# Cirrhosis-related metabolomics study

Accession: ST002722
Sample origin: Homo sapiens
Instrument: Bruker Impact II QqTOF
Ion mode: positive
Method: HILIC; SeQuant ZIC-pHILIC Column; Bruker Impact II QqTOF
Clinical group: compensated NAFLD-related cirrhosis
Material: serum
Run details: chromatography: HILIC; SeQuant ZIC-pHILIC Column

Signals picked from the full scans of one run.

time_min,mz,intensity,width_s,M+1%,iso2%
21.83,219.052,3.9e2,2,-,-
21.84,140.068,5.3e2,3,-,-
21.85,125.071,6.3e2,11,-,-
21.87,277.013,5.3e2,3,-,-
21.88,86.097,6.2e2,3,-,-
21.92,73.064,4.9e2,3,-,-
21.92,329.212,6.2e2,11,-,-
21.93,305.966,7.2e2,5,-,-
21.96,128.071,5.9e2,3,-,-
21.97,217.038,5.4e2,5,-,-
22.00,305.968,7.7e2,9,-,-
22.02,140.068,6.1e2,10,-,-
22.02,177.007,4.6e2,2,-,-
22.02,116.071,4.3e2,3,-,-
22.04,132.102,5.3e2,2,-,-
22.07,246.205,5.4e2,11,-,-
22.07,116.987,4.1e2,2,-,-
22.12,125.071,6.3e2,5,-,-
22.13,217.039,5.3e2,3,-,-
22.15,305.966,1.1e3,43,-,-
22.16,311.201,1.0e3,49,-,-
22.18,315.231,9.8e2,19,-,-
22.18,277.013,4.1e2,2,-,-
22.19,173.985,7.7e2,28,-,-
22.19,177.007,5.9e2,3,-,-
22.19,128.070,5.7e2,3,-,-
22.19,217.038,4.9e2,5,-,-
22.19,175.027,8.8e2,51,-,-
22.21,116.071,5.7e2,6,-,-
22.22,132.102,5.0e2,6,-,-
22.24,116.986,4.7e2,3,-,-
22.25,219.053,4.2e2,2,-,-
22.29,128.070,5.3e2,5,-,-
22.29,217.037,6.9e2,25,-,-
22.33,246.206,5.1e2,3,-,-
22.33,235.047,4.9e2,4,-,-
22.35,132.101,6.7e2,8,-,-
22.35,140.068,5.8e2,13,-,-
22.37,315.234,7.5e2,2,-,-
22.37,73.065,4.7e2,2,-,-
22.37,163.018,9.1e2,31,-,-
22.39,125.071,6.4e2,11,-,-
22.39,172.989,5.1e2,5,-,-
22.40,177.007,5.1e2,3,-,-
22.44,116.070,4.0e2,4,-,-
22.45,128.070,5.4e2,5,-,-
22.45,173.984,5.2e2,6,-,-
22.49,315.233,9.1e2,4,-,-
22.50,125.071,7.0e2,7,-,-
22.50,177.007,5.6e2,3,-,-
22.52,158.996,8.4e2,32,-,-
22.58,315.231,7.8e2,8,-,-
22.62,172.989,6.0e2,5,-,-
22.66,126.055,3.9e2,4,-,-
22.66,173.985,5.6e2,5,-,-
22.70,177.006,7.8e2,5,-,-
22.71,73.065,4.9e2,8,-,-
22.72,158.996,5.1e2,3,-,-
22.74,72.081,4.2e2,3,-,-
22.74,172.988,4.5e2,5,-,-
22.78,140.068,6.2e2,5,-,-
22.82,177.007,6.7e2,4,-,-
22.82,128.070,4.7e2,6,-,-
22.82,277.014,4.1e2,3,-,-
22.83,235.049,5.0e2,6,-,-
22.87,126.054,6.5e2,4,-,-
22.88,329.209,4.5e2,2,-,-
22.89,140.068,4.8e2,5,-,-
22.90,143.054,5.9e2,9,-,-
22.93,235.049,4.8e2,4,-,-
22.93,163.018,7.9e2,22,-,-
22.94,173.985,5.9e2,10,-,-
22.94,329.211,5.5e2,2,-,-
22.96,311.200,1.1e3,15,-,-
22.96,158.996,7.0e2,11,-,-
22.96,132.101,4.3e2,2,-,-
23.01,132.102,5.0e2,2,-,-
23.02,205.064,4.6e2,3,-,-
23.02,277.014,4.1e2,3,-,-
23.07,311.203,6.6e2,2,-,-
23.10,158.996,5.9e2,12,-,-
23.11,217.037,6.8e2,13,-,-
23.11,177.007,5.6e2,10,-,-
23.12,132.101,4.9e2,3,-,-
23.13,128.070,8.1e2,29,-,-
23.13,329.211,6.4e2,7,-,-
23.15,173.985,8.1e2,22,-,-
23.18,132.102,5.4e2,4,-,-
23.18,125.071,5.7e2,8,-,-
23.23,329.213,6.2e2,6,-,-
23.24,73.065,5.6e2,5,-,-
23.24,177.007,4.8e2,6,-,-
23.25,143.054,5.9e2,5,-,-
23.27,125.071,5.1e2,3,-,-
23.28,132.102,6.9e2,3,-,-
23.32,172.989,5.2e2,5,-,-
23.32,235.050,4.5e2,3,-,-
23.33,177.007,5.0e2,4,-,-
23.37,158.996,7.5e2,5,-,-
23.37,126.055,7.4e2,4,-,-
23.38,305.966,1.0e3,22,-,-
23.41,235.048,6.6e2,2,-,-
23.42,146.081,4.9e2,2,-,-
23.44,126.054,5.3e2,2,-,-
23.45,116.986,4.9e2,3,-,-
23.47,177.007,5.7e2,6,-,-
23.49,132.102,8.1e2,9,-,-
23.49,175.027,7.6e2,54,-,-
23.49,73.065,5.8e2,8,-,-
23.51,73.065,5.8e2,8,-,-
23.52,311.200,1.2e3,32,-,-
23.53,329.209,6.6e2,11,-,-
23.57,126.055,4.5e2,4,-,-
23.57,217.037,7.6e2,30,-,-
23.61,128.071,7.6e2,7,-,-
23.63,177.007,6.5e2,7,-,-
23.64,219.054,4.0e2,2,-,-
23.69,81.031,7.9e2,17,-,-
23.74,126.055,4.4e2,6,-,-
23.74,143.054,5.3e2,5,-,-
23.74,116.986,4.8e2,4,-,-
23.75,329.212,6.2e2,10,-,-
23.77,163.018,9.3e2,7,-,-
23.82,140.068,4.8e2,3,-,-
23.84,125.071,6.6e2,26,-,-
23.85,311.201,1.4e3,22,-,-
23.86,73.065,6.4e2,8,-,-
23.88,140.069,5.4e2,3,-,-
23.89,158.996,6.0e2,4,-,-
23.90,173.984,5.5e2,4,-,-
23.92,81.031,9.0e2,18,-,-
23.94,217.037,5.3e2,5,-,-
23.94,128.070,8.6e2,43,-,-
23.97,177.007,5.1e2,2,-,-
23.98,82.026,7.9e2,7,-,-
24.00,172.988,4.3e2,2,-,-
24.01,315.231,1.2e3,39,-,-
24.04,116.071,4.4e2,4,-,-
24.04,329.211,4.5e2,5,-,-
24.07,217.038,5.8e2,7,-,-
24.08,158.997,5.0e2,5,-,-
24.13,81.031,7.2e2,3,-,-
24.13,116.986,5.0e2,5,-,-
24.13,172.989,4.9e2,8,-,-
24.15,73.065,4.9e2,5,-,-
24.17,177.006,5.7e2,7,-,-
24.17,125.071,8.3e2,4,-,-
24.19,329.212,5.4e2,6,-,-
24.21,132.102,6.3e2,10,-,-
24.24,143.054,6.4e2,17,-,-
24.26,125.071,5.4e2,4,-,-
24.27,173.984,6.2e2,19,-,-
24.29,217.039,6.4e2,2,-,-
24.29,73.065,4.4e2,3,-,-
24.30,177.007,6.0e2,2,-,-
24.31,140.068,6.4e2,6,-,-
24.35,125.071,5.6e2,3,-,-
24.38,158.996,9.1e2,13,-,-
24.42,173.985,5.1e2,5,-,-
24.42,143.054,7.0e2,4,-,-
24.42,73.065,4.8e2,11,-,-
24.44,125.071,5.6e2,4,-,-
24.44,126.054,5.6e2,8,-,-
24.45,128.070,7.1e2,8,-,-
24.46,82.026,8.9e2,13,-,-
24.50,221.087,4.5e2,4,-,-
24.54,175.027,8.8e2,28,-,-
24.54,125.071,5.3e2,3,-,-
24.56,159.051,3.9e2,4,-,-
24.57,163.018,7.0e2,25,-,-
24.58,217.038,6.1e2,17,-,-
24.60,173.985,5.3e2,11,-,-
24.61,158.996,6.2e2,15,-,-
24.61,140.069,4.8e2,4,-,-
24.65,73.065,5.9e2,2,-,-
24.70,116.985,6.1e2,5,-,-
24.71,311.200,1.3e3,25,-,-
24.80,158.996,7.3e2,2,-,-
24.80,329.210,6.8e2,18,-,-
24.80,73.065,5.5e2,3,-,-
24.80,305.966,7.9e2,16,-,-
24.80,203.075,7.5e2,11,-,-
24.80,173.986,5.4e2,3,-,-
24.81,132.102,5.6e2,14,-,-
24.87,158.995,6.1e2,4,-,-
24.89,221.087,7.0e2,11,-,-
24.89,102.055,4.8e2,1,-,-
24.89,173.984,5.9e2,15,-,-
24.90,217.038,7.0e2,20,-,-
24.91,305.966,6.5e2,2,-,-
24.92,329.212,4.0e2,2,-,-
24.93,132.102,6.0e2,3,-,-
24.96,141.039,5.4e2,6,-,-
24.96,116.986,4.2e2,5,-,-
24.97,315.231,1.0e3,12,-,-
24.98,140.069,4.4e2,4,-,-
24.99,163.018,7.4e2,11,-,-
25.02,126.055,6.7e2,4,-,-
25.04,158.996,5.1e2,7,-,-
25.04,125.071,8.1e2,2,-,-
